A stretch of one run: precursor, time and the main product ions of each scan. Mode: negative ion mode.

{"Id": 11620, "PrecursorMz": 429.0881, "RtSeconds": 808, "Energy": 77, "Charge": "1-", "mz": [128.0355, 133.5204, 142.1486, 215.6622], "int": [100.0, 55.1, 62.0, 61.0]}

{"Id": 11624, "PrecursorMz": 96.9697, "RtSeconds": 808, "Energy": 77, "mz": [78.9592, 79.9575], "int": [78.9, 100.0]}

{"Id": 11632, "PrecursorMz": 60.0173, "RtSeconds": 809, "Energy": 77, "mz": [60.0173], "int": [100.0]}

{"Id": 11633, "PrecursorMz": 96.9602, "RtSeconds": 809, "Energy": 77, "mz": [78.9592, 79.9575, 96.9603], "int": [21.0, 23.9, 100.0]}

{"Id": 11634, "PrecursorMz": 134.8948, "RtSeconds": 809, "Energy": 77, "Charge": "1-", "mz": [62.0053, 99.9259, 134.8949], "int": [0.7, 11.0, 100.0]}

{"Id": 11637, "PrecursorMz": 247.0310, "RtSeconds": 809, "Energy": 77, "mz": [77.0108, 90.0315, 124.0201, 139.8287], "int": [67.1, 31.0, 100.0, 28.9]}

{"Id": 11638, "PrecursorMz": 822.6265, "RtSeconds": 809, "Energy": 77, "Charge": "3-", "mz": [201.7258, 214.0714, 242.8647, 805.9753, 995.0876, 1524.8682], "int": [43.4, 100.0, 36.5, 41.1, 46.9, 45.5]}

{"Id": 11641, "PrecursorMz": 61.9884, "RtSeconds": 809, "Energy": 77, "mz": [45.9935, 61.9885], "int": [7.1, 100.0]}

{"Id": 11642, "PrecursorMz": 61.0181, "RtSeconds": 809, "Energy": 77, "mz": [61.0182], "int": [100.0]}

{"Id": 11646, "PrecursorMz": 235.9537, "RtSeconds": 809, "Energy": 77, "mz": [59.0140, 60.6031, 87.8618, 90.2278, 102.3064, 122.1436], "int": [100.0, 40.9, 49.6, 43.9, 44.9, 41.5]}

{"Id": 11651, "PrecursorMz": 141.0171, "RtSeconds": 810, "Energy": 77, "mz": [59.0139], "int": [100.0]}

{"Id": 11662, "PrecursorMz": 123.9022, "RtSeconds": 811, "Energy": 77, "mz": [41.8695, 46.6094, 47.7427, 50.8357, 84.1319, 94.0304, 101.3040, 118.3227, 123.9022], "int": [5.4, 6.1, 5.3, 5.6, 6.5, 7.3, 5.8, 5.7, 100.0]}

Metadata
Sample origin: Escherichia coli
Mass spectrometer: Thermo Orbitrap Exploris 240
Material: bacterial cell pellet
Treatment: untreated growth control
Strain: clinical isolate
Time: 4 h
Project: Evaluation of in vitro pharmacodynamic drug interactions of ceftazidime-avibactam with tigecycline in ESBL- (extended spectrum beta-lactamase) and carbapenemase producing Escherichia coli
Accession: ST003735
